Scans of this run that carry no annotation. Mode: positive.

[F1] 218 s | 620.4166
strong (>30%): 540.0060 477.9898 558.0169
medium (5-30%): 475.9932 393.9704 455.9875 413.9772 415.9723 331.9531 541.0098

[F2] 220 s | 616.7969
strong (>30%): 177.0539 616.7912 416.3543 161.1314 477.9885 540.0125
medium (5-30%): 417.3579 255.2201 339.2187 289.9453

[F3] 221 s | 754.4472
strong (>30%): 754.4473
medium (5-30%): 177.0508 255.2070 273.2209 736.4590 339.1105 339.2207 178.0574 147.0375 622.0303

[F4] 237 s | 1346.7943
strong (>30%): 274.0922 204.0872 292.1021 186.0767
medium (5-30%): 275.0975 288.1216 189.0861 167.0316 217.0791 366.1393

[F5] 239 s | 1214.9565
strong (>30%): 274.0923 292.1036
medium (5-30%): 186.0746 204.0866 197.0431 217.0809 144.0663 275.0931 256.0816 126.0530

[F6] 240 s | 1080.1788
strong (>30%): 274.0923 204.0869
medium (5-30%): 197.0469 288.1197 217.0797 186.0742 292.1001 167.0339 218.0781 189.0853

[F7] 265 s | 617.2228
strong (>30%): 617.2189 540.0073 455.9814 393.9727 477.9848
medium (5-30%): 476.0008 558.0195 351.9687 181.0895 161.1329

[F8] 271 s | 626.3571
strong (>30%): 623.0317 624.0341
medium (5-30%): 541.0079 414.2973 559.0213 542.0114
weak (<5%): 540.0099 478.9921 456.9904 476.9919

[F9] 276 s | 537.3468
strong (>30%): 156.0765 110.0703
medium (5-30%): 492.3195 528.3414 337.2497 510.3272 493.3297 227.1440 446.3243 319.2358

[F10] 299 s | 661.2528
strong (>30%): 619.2424 620.2443
medium (5-30%): 559.2222 661.2512 621.2414 560.2189 602.0210 587.2175 588.2227 319.0541

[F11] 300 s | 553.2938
strong (>30%): 553.2966
medium (5-30%): 483.2265 205.0814 219.1052 137.0614 535.2731
weak (<5%): 202.9979 194.0833 349.1673 185.0430

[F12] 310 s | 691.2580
strong (>30%): 691.2636
medium (5-30%): 660.2373 602.0173 600.2145 661.2361 540.0063 513.1685 601.2294 676.2440 659.2377

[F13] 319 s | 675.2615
strong (>30%): 633.2554 634.2571 675.2588 635.2527
medium (5-30%): 573.2336 601.2450 602.0403 602.2286 546.2387 603.2396

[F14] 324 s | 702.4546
strong (>30%): 316.2838
medium (5-30%): 298.2761 280.2627 317.2816 281.2643 299.2786 207.2143 621.2661
weak (<5%): 674.2668 254.2602

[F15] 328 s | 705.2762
strong (>30%): 705.2748
medium (5-30%): 646.2525 307.1168 513.1835 615.2408 614.2189 316.2823 644.0072
weak (<5%): 689.2405 645.2704

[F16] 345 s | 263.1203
strong (>30%): 131.0013 149.0123
medium (5-30%): 98.9732 191.0206 97.0265 167.0216 177.0020 203.0263 217.0401 233.0344

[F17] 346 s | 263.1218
strong (>30%): 131.0006 149.0111
medium (5-30%): 167.0222 98.9754 112.9898 191.0198 97.0295 177.0061 110.9732 152.9847

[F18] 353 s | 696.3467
strong (>30%): 358.1644 537.3043 358.6652
medium (5-30%): 277.1381 261.2206 228.0582 359.1653 335.2580 353.2656 293.0536

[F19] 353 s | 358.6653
strong (>30%): 149.0125 317.1772 131.0001 293.0535 158.9970 191.0233 177.0063 170.9945 112.9906 98.9743

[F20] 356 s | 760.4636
strong (>30%): 760.4617
medium (5-30%): 292.1890 321.0519 293.0550 279.0390 715.3243
weak (<5%): 358.1602 177.0017 455.1000 290.0735

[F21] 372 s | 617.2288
strong (>30%): 540.0111 300.9881 617.2324 477.9905 264.9663 475.9852 282.9779
medium (5-30%): 317.1808 558.0198 375.0325

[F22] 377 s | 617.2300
strong (>30%): 617.2318 283.0191 300.9915 317.1786
medium (5-30%): 282.9811 264.9676 337.2751 540.0093 335.1876 246.9591

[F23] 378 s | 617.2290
strong (>30%): 617.2321 283.0191 317.1788
medium (5-30%): 282.9807 300.9906 337.2726 264.9707 335.1891 201.0076 318.1844

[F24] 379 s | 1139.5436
strong (>30%): 561.2733 562.2706
medium (5-30%): 261.2209 335.2631 563.2739 191.0016
weak (<5%): 209.0118 147.1171 127.0361 161.1308

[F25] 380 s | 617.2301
strong (>30%): 617.2299 282.9791 317.1787 300.9902
medium (5-30%): 335.1887 264.9696 283.0178 201.0055 337.2692 557.2075

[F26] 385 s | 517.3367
strong (>30%): 184.0725
medium (5-30%): 104.1060 185.0762 263.2358 124.9969
weak (<5%): 258.1090 337.2798 245.2237

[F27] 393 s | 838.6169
strong (>30%): 838.6211
medium (5-30%): 255.2106 261.2198 114.0929
weak (<5%): 256.2082 184.0708 598.4429 820.6038 821.6053 696.4814

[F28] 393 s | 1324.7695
strong (>30%): 1324.7821 416.3505
medium (5-30%): 398.3474 423.2740 838.6146 405.2621 417.3543 273.2163 731.3348 399.3431

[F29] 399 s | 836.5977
strong (>30%): 836.6053
medium (5-30%): 253.1972 818.5820 114.0896
weak (<5%): 97.0276 133.1002 819.5997 145.0937 211.1482 262.2184

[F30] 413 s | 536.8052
strong (>30%): 184.0734 104.1068 317.1789 502.3275
medium (5-30%): 473.1960 337.2741 293.0528 337.2043 203.0526 86.0979

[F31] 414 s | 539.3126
strong (>30%): 483.2467 104.1069
medium (5-30%): 337.2738 146.9813 537.3040 502.3279 473.1969 184.0731 337.2075 484.2482

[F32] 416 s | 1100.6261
strong (>30%): 520.3389 184.0734
medium (5-30%): 521.3417 104.1059
weak (<5%): 522.3453 502.3268

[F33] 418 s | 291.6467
strong (>30%): 184.0725 216.9779 162.9455 198.9681
medium (5-30%): 228.9812 124.9978 136.9302 180.9570 104.1088 172.9522

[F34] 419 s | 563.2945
strong (>30%): 507.2468 104.1066 184.0729
medium (5-30%): 146.9824 563.2869 508.2494 86.0974 343.1931 191.0016
weak (<5%): 94.0752

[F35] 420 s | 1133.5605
strong (>30%): 619.2463 620.2484
medium (5-30%): 104.1088 537.3079 184.0726 544.3481 618.2578 568.3431 1133.5457 538.2959

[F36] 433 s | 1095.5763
strong (>30%): 539.2868
medium (5-30%): 239.2355 540.2894 313.2722 191.0000 541.2875
weak (<5%): 257.2474 240.2389

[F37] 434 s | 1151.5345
strong (>30%): 595.2444
medium (5-30%): 596.2447 613.2540 597.2474
weak (<5%): 925.5244

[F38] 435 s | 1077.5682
strong (>30%): 539.2866
medium (5-30%): 540.2911 313.2721 239.2385 541.2840 520.3394 240.2424
weak (<5%): 314.2783 190.9973 1077.5614

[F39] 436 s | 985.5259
strong (>30%): 539.2858 239.2362 169.0270 540.2898
medium (5-30%): 313.2732 190.9984 541.2858 240.2384 261.2220 209.0072

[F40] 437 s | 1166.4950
strong (>30%): 610.2086 611.2108 371.9818 313.2694
medium (5-30%): 612.2086 613.2241 372.9839 341.2656 508.1721 472.1994

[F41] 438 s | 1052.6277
strong (>30%): 496.3367
medium (5-30%): 184.0714 497.3417 104.1060 478.3252
weak (<5%): 498.3398

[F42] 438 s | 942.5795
strong (>30%): 496.3363 184.0721
medium (5-30%): 497.3409 104.1065 478.3292
weak (<5%): 498.3410 185.0752

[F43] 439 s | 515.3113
strong (>30%): 459.2443 104.1063 313.2717
medium (5-30%): 146.9797 184.0739 478.3283 449.1957 240.1000
weak (<5%): 162.9462 478.2562

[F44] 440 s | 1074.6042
strong (>30%): 518.3195 496.3369 459.2445 104.1061
medium (5-30%): 519.3221 184.0723 497.3340 539.2835 460.2485 478.3236

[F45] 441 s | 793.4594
strong (>30%): 184.0719 496.3366 104.1057
medium (5-30%): 497.3418 478.3284 595.2313 518.3277 185.0746 459.2447 282.9815

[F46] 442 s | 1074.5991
strong (>30%): 518.3176 496.3375 104.1065
medium (5-30%): 184.0723 459.2469 519.3229 497.3416 478.3259 539.2783 460.2513

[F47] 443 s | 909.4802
strong (>30%): 909.4762
medium (5-30%): 681.3459 595.2388 104.1065
weak (<5%): 496.3365 596.2447 747.4131 907.4521 631.2631 185.0795

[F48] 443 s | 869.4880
strong (>30%): 335.2548 545.3812 211.1327
medium (5-30%): 689.4233 336.2557 193.1201 546.3927 267.1579 285.1690 429.2115

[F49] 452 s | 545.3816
strong (>30%): 184.0718
medium (5-30%): 104.1056 146.9800 339.2837 185.0717
weak (<5%): 485.2656 86.0966 494.0026 528.3416 131.0857

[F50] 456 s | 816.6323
strong (>30%): 816.6325
medium (5-30%): 255.2115 239.2399 401.2882 798.6297 161.1301
weak (<5%): 799.6373 256.2058 335.2527 383.2771

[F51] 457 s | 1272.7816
strong (>30%): 1272.7780
medium (5-30%): 416.3555 401.2910 255.2069 398.3373 383.2765 399.3520 273.2213 145.0468 402.2914

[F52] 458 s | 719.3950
strong (>30%): 719.3978
medium (5-30%): 491.2625 469.2058 492.2680
weak (<5%): 470.2100 307.2229 285.1025 251.1252 557.3453 335.1877

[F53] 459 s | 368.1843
strong (>30%): 285.0989 267.0909
medium (5-30%): 249.0776 185.0494 250.0841 268.0974 286.1007 310.3096 303.1111 307.1562

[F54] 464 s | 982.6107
strong (>30%): 522.3572 184.0730
medium (5-30%): 523.3560 104.1052 504.3418 524.3564
weak (<5%): 185.0776

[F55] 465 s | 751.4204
strong (>30%): 751.4222
medium (5-30%): 491.2562 283.1526
weak (<5%): 589.2816 749.3954 492.2692 335.2496 500.2345 223.0919 543.3477

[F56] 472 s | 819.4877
strong (>30%): 819.4869
medium (5-30%): 491.2633 817.4777 233.1866 229.1484 385.1846 351.2198 492.2655 173.0140
weak (<5%): 183.1152

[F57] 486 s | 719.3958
strong (>30%): 719.3989
medium (5-30%): 441.1724 519.2894
weak (<5%): 717.3858 520.2939 491.2596 442.1768 335.2625 257.1437 185.0453

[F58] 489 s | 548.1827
strong (>30%): 184.0733 247.9395
medium (5-30%): 285.9551 229.9278 188.9222 245.9564 212.9237 230.9389 121.0997 475.2226

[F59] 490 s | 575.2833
strong (>30%): 575.2831
medium (5-30%): 455.3306 572.0313 123.0404 281.1323 265.0927

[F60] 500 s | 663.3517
strong (>30%): 491.2573 413.1747 195.0965 494.4922
medium (5-30%): 95.0486 137.0981 243.0799 492.2728 307.2315 205.9860

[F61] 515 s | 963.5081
strong (>30%): 501.2304 963.4984 337.2686 502.2337 473.2008
medium (5-30%): 474.1994 257.0123 337.2122 445.1983 683.2679

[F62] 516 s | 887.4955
strong (>30%): 887.4952
medium (5-30%): 631.2553
weak (<5%): 337.2699 659.3549 632.2635 623.0388 423.2160 299.1862 311.0655 265.1204

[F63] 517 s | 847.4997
strong (>30%): 313.2747 211.1343 845.4958 523.3922 524.3942
medium (5-30%): 429.2092 193.1204 285.1664 212.1353 505.3831

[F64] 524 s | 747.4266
strong (>30%): 747.4262
medium (5-30%): 519.2889 469.2050
weak (<5%): 520.2962 335.2541 470.2148 251.1264 133.1000 243.0864 745.4137

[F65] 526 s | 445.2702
strong (>30%): 155.0092 183.0424 98.9827
medium (5-30%): 313.2686 156.0110 121.0979 183.0210 197.0841 137.0543 131.0802

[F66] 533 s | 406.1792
strong (>30%): 333.1510
medium (5-30%): 331.1363 339.2166 334.1584 255.0721 332.1578 167.0336 329.1102 333.1067 112.9976

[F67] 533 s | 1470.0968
strong (>30%): 280.1288
medium (5-30%): 427.1934 425.1845 295.1433 254.1155 512.2150 120.0795 133.0602 281.1291 455.1890

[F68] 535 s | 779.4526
strong (>30%): 779.4578 663.3737
medium (5-30%): 519.2906 283.1515 664.3762 335.2635 491.2577
weak (<5%): 253.1012 520.2940 501.2082

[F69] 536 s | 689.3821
strong (>30%): 689.3883
medium (5-30%): 491.2618 439.2049 335.2580 307.2309 135.1212 375.2502 235.1337 195.1363 492.2716

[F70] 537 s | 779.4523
strong (>30%): 779.4535
medium (5-30%): 501.2257 663.3717 622.0219
weak (<5%): 520.2979 267.1509 519.2968 498.2405 517.2095 223.0674

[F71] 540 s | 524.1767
strong (>30%): 184.0732
medium (5-30%): 247.9351 104.1074 229.9255 285.9479 185.0770 341.3015
weak (<5%): 230.9357 245.9473 206.9330

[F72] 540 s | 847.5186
strong (>30%): 847.5146
medium (5-30%): 519.2906 313.2746 845.4980 569.2910 169.0230
weak (<5%): 520.2642 351.2186 283.1121 520.2969

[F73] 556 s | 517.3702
strong (>30%): 517.3705
weak (<5%): 449.1975 339.2362 210.9660 261.2178 216.0271

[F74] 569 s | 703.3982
strong (>30%): 703.4022
medium (5-30%): 491.2647 453.2115 492.2712
weak (<5%): 454.2068 307.2254 235.1239 195.0021 469.2668 107.0837

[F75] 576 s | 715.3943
strong (>30%): 715.4032
medium (5-30%): 491.2611 465.2107
weak (<5%): 377.2222 492.2620 127.0410 247.1245 306.2798 307.2249 109.0986

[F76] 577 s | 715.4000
strong (>30%): 715.4011
medium (5-30%): 491.2621 465.2101 492.2707
weak (<5%): 247.1312 307.2242 466.2238 308.2310 243.0823 127.0404

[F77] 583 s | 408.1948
strong (>30%): 335.1672
medium (5-30%): 333.1531 336.1689 334.1542 331.1280 255.0686 241.0493 353.1744 267.0665 243.0675

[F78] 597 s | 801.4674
strong (>30%): 801.4775
medium (5-30%): 491.2675 551.2897 523.2558
weak (<5%): 737.9426 334.2101 492.2683 799.4698 363.2126 519.2925

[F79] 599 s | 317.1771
strong (>30%): 317.1777
medium (5-30%): 110.9756 315.1606 245.1026 279.1303 171.0337 107.0917 105.0706 161.0084 231.0956

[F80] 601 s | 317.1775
strong (>30%): 317.1778
medium (5-30%): 110.9757 128.9870 187.1106
weak (<5%): 315.1572 199.0619 245.1059 119.0176 243.0873 165.0078

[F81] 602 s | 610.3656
strong (>30%): 332.1435 333.1511 330.1283 328.1116
medium (5-30%): 255.0674 276.0836 264.0814 331.1356 303.1052 277.0875

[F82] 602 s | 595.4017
strong (>30%): 317.1780 335.1893
medium (5-30%): 318.1831 336.1952

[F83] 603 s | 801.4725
strong (>30%): 801.4763
medium (5-30%): 491.2625 551.2828 333.2042
weak (<5%): 492.2666 552.2934 307.2237 639.4248 184.0809 334.2076

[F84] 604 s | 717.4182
strong (>30%): 717.4196 317.1788
medium (5-30%): 519.2878 335.1830 439.1924 318.1801 279.2279 520.2935
weak (<5%): 336.1917 715.4790

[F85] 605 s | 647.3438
strong (>30%): 647.3404
medium (5-30%): 184.0723 251.1595 317.1818 181.1208 109.1010
weak (<5%): 157.1071 167.1073 153.0847 221.1550

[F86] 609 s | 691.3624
strong (>30%): 691.3669
medium (5-30%): 269.1758 335.2627 540.0079 157.0978 622.0347 259.0786 209.0811 255.1603 520.5036

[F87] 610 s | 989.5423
strong (>30%): 989.5404
medium (5-30%): 681.3499 359.1414 109.1005 254.9282
weak (<5%): 292.1986 986.5391 335.2542 163.0799

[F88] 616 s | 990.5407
strong (>30%): 990.5464
medium (5-30%): 711.3221 681.3436 202.0147 367.2570 622.0162 827.4940 712.3101 225.1164

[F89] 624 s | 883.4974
strong (>30%): 883.5012
medium (5-30%): 627.2592 628.2516
weak (<5%): 659.3652 721.4255 184.0739 748.5696

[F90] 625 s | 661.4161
strong (>30%): 661.4156
medium (5-30%): 589.3508 590.3674 476.2719 119.0839 222.1160 347.2602 551.3156 349.2010
weak (<5%): 195.1550

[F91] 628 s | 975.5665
strong (>30%): 975.5641
weak (<5%): 353.2617 682.3527 681.3474 644.0363 810.5065 409.1898

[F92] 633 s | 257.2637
strong (>30%): 257.2662 149.9453 166.9850 159.9952 133.9729 193.9911 150.9574 149.0105 118.9657
medium (5-30%): 158.9834

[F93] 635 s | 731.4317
strong (>30%): 731.4330
medium (5-30%): 519.2911 453.2078 520.2968 149.1334 454.2225 520.2643 235.1331
weak (<5%): 287.1284 145.0483

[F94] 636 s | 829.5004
strong (>30%): 829.5089 827.4941
medium (5-30%): 333.2015 519.2908 551.2794
weak (<5%): 144.8879 157.0810 227.0732 520.2905 546.3453

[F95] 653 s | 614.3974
strong (>30%): 334.1600 335.1638 295.0995
medium (5-30%): 278.0939 277.0889 332.1443 291.1031 255.0663 296.1036 275.0751

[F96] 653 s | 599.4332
strong (>30%): 337.2047 319.1956
medium (5-30%): 338.2073 320.1957 145.1000
weak (<5%): 157.1022 221.1554 209.1286 171.1160 159.1152

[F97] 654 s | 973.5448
strong (>30%): 973.5496
medium (5-30%): 970.5770 969.5742 681.3432 971.6002
weak (<5%): 336.1744 695.3312 971.5500 334.1656 682.3613

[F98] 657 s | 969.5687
strong (>30%): 969.5721
weak (<5%): 829.5186 219.1724 110.0754 713.3274 349.2420 263.1294 365.1535 406.1787 185.9996

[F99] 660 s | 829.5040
strong (>30%): 829.5033
medium (5-30%): 519.2913 551.2843
weak (<5%): 520.2894 333.2024 552.2925 507.3966 667.4573 335.2668 826.4706

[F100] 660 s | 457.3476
strong (>30%): 457.3485
weak (<5%): 151.1525 220.0331

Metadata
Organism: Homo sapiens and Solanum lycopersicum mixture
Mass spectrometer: maXis
Study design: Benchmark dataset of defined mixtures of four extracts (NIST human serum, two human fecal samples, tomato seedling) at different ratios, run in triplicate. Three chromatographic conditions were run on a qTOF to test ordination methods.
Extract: 70/30 methanol/water, SPE Oasis HLB
Serum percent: 25
Material: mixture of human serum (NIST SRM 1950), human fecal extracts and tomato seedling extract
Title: Gradient benchmark dataset for ordination methods (q-TOF data only)
Repository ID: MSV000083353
